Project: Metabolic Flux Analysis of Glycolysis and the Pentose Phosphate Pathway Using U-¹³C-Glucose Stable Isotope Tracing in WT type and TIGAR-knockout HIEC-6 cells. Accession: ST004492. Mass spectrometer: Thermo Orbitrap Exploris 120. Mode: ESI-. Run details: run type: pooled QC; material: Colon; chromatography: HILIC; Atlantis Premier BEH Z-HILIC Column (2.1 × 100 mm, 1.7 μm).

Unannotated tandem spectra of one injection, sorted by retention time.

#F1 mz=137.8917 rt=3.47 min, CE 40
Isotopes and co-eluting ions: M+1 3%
137.892:100 100.926:4 94.030:1

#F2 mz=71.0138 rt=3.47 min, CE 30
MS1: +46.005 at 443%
71.014:100 70.946:25

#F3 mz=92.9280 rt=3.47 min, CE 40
92.928:100 65.015:14 66.010:9 64.007:1

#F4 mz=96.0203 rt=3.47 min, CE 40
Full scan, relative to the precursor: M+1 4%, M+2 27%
96.020:100 78.959:13 68.014:2 69.009:2

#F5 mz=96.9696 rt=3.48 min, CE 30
78.959:100 96.970:67

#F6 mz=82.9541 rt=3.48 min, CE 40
82.954:100 66.959:2

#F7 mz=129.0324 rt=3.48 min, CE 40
85.049:100 83.033:83

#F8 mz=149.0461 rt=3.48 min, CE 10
149.047:100 120.032:16 50.976:11 93.911:10

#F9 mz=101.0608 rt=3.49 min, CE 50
101.061:100 59.014:58

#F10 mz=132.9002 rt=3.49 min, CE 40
132.900:100 97.931:4

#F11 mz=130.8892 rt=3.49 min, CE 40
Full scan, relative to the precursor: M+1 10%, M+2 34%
130.889:100 87.045:11 113.025:1 69.035:1 73.101:1

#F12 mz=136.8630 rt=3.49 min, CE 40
99.926:100 136.865:89

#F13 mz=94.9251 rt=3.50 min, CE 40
94.925:100 76.970:3 75.053:1

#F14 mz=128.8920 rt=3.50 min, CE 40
128.892:100 85.049:5 83.033:3 85.029:2

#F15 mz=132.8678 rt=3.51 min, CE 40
132.868:100 97.931:13

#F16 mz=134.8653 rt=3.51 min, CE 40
99.926:100 134.866:69

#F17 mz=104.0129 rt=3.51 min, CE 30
75.009:100 59.014:69 73.812:26 81.988:26

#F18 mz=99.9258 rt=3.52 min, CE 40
99.926:100 99.953:1 99.904:1

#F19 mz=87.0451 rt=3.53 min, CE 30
87.045:100 80.469:34

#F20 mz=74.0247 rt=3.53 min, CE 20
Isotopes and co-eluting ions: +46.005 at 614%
74.025:100

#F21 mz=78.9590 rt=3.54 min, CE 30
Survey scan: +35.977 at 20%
78.959:100 62.504:1

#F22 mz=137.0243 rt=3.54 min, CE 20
136.892:100 136.863:2 136.935:1 136.920:1

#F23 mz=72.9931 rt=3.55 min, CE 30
72.993:100 54.180:22

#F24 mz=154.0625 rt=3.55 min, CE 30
154.062:100 109.925:87 118.900:45

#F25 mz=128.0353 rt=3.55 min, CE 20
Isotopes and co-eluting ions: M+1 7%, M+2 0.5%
128.035:100 84.046:1

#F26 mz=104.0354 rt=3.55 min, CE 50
74.025:100 104.036:62 77.009:38

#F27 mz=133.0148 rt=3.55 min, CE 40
97.931:100

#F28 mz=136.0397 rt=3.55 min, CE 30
100.926:100 99.926:71

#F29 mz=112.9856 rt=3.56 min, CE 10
99.926:100 84.939:32 86.954:22 71.014:9

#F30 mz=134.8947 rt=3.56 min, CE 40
134.895:100 99.926:4

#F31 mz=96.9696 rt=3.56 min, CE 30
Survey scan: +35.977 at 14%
78.959:100 96.970:65

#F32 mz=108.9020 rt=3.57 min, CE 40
108.902:100 66.010:1

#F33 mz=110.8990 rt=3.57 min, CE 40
110.899:100 111.020:16 111.031:4 111.000:1

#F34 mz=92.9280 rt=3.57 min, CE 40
92.928:100 65.015:34 66.010:21

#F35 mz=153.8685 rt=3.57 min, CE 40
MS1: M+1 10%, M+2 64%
153.869:100 118.900:2 109.924:1

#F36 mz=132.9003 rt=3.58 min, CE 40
132.900:100 97.931:4 59.014:1

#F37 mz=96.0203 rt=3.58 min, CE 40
96.020:100

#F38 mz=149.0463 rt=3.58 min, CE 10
149.047:100 89.025:31 59.014:19 112.006:6 133.993:6

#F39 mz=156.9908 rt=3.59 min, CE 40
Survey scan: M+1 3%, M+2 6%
59.014:100 112.923:5

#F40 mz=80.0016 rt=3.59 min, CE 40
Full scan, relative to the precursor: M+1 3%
80.002:100
